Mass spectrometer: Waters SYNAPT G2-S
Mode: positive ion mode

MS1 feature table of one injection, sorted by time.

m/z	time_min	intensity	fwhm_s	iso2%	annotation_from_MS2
228.9525	7.37	2.2e3	25	-
373.2735	7.37	1.9e3	23	-
355.2623	7.45	3.9e3	20	-
133.0322	7.45	2.8e3	23	-
171.0764	7.51	3.3e3	16	-
686.1960	7.51	3.2e3	20	-
195.0359	7.59	3.7e3	20	-
176.1644	7.65	5.2e4	13	-
799.2433	7.65	5.3e3	36	-
800.2438	7.65	4.7e3	36	-
801.2423	7.65	4.4e3	33	10
282.0666	7.65	2.6e3	15	-
178.1436	7.65	2.1e3	28	-
200.1217	7.73	9.1e3	20	6
141.0483	7.73	5.0e3	15	-
229.1543	7.78	7.8e4	28	2
276.1799	7.78	2.8e4	17	-
318.1899	7.78	7.4e3	20	-
146.1173	7.78	3.2e3	17	-
244.1106	7.78	1.9e3	17	-
132.1021	7.84	1.8e4	15	-
137.0712	7.84	1.0e4	12	-
272.1963	7.84	2.6e3	15	-
342.2370	7.84	1.9e3	20	-
120.1022	7.92	2.5e4	13	-
102.0917	7.92	1.0e4	13	-
201.9334	7.92	4.2e3	37	-
134.1179	7.92	3.8e3	37	-
148.0972	7.92	2.8e3	25	-
270.1325	7.92	2.4e3	12	-
364.9024	7.92	2.4e3	32	-
262.1641	7.98	1.3e5	17	-
138.0552	7.98	1.2e5	20	-
122.0716	7.98	2.3e4	17	-
144.0481	7.98	1.9e4	17	-
212.1027	7.98	1.1e4	21	-	C9H14N3O3+
265.1109	7.98	8.4e3	17	-
174.1124	7.98	6.9e3	21	-
124.0872	7.98	2.7e3	20	-
310.9699	7.98	2.6e3	33	-
185.9595	7.98	2.5e3	40	-
348.9288	7.98	2.4e3	24	-
166.0978	7.98	2.3e3	13	-
833.0068	7.98	1.9e3	25	-
204.1229	8.06	5.8e5	20	1
145.0497	8.06	5.4e4	20	16
281.0476	8.06	8.5e3	20	-
811.0265	8.06	6.3e3	33	37
216.0536	8.06	3.8e3	17	-
435.9816	8.06	3.0e3	28	-
451.9554	8.06	2.5e3	28	-
795.0543	8.06	2.5e3	24	-
136.0759	8.12	2.1e4	17	-
141.0660	8.12	1.4e4	24	-
119.0495	8.12	1.3e4	17	-
165.0546	8.12	1.1e4	17	-	C9H9O3+
123.0442	8.12	1.1e4	17	-
163.9780	8.12	8.4e3	28	-
160.0967	8.12	7.4e3	17	-
182.0808	8.12	6.9e3	17	-
273.0177	8.12	4.7e3	28	-
243.1002	8.12	3.1e3	17	-
686.0090	8.12	2.7e3	37	23
118.0652	8.12	2.1e3	17	-
826.9978	8.12	1.9e3	40	-
126.0223	8.20	1.4e5	25	5
773.0725	8.20	2.9e4	25	27
413.9990	8.20	2.6e4	28	17
108.0117	8.20	2.4e4	28	5
251.0358	8.20	2.1e4	20	9
501.0634	8.20	2.0e4	20	20
376.0497	8.20	1.9e4	20	15
288.9837	8.20	1.5e4	33	9
626.0766	8.20	1.4e4	20	16
539.0179	8.20	1.1e4	28	28
789.0444	8.20	1.0e4	25	39
751.0900	8.20	8.5e3	20	26
398.0299	8.20	8.1e3	28	8
523.0449	8.20	5.8e3	28	17
148.0040	8.20	4.9e3	28	-
774.0719	8.20	4.8e3	25	-
401.2482	8.20	3.2e3	15	-
273.0042	8.20	2.6e3	32	-
398.0181	8.20	2.6e3	37	54
707.5620	8.20	2.5e3	15	-
770.0668	8.20	2.4e3	20	-
270.0088	8.20	2.4e3	15	-
188.1278	8.26	1.0e4	17	-
163.9690	8.26	8.3e3	45	-
132.1021	8.26	7.4e3	20	-
664.0304	8.26	4.3e3	25	16
114.0914	8.26	3.6e3	28	-
144.1385	8.26	3.4e3	17	-
200.1278	8.26	3.1e3	20	-
726.5380	8.26	1.9e3	20	-
311.1590	8.32	2.8e4	15	-
758.2173	8.32	1.4e4	44	-
832.2354	8.32	9.4e3	80	75
168.0438	8.32	4.8e3	17	-
174.1235	8.32	4.6e3	15	-
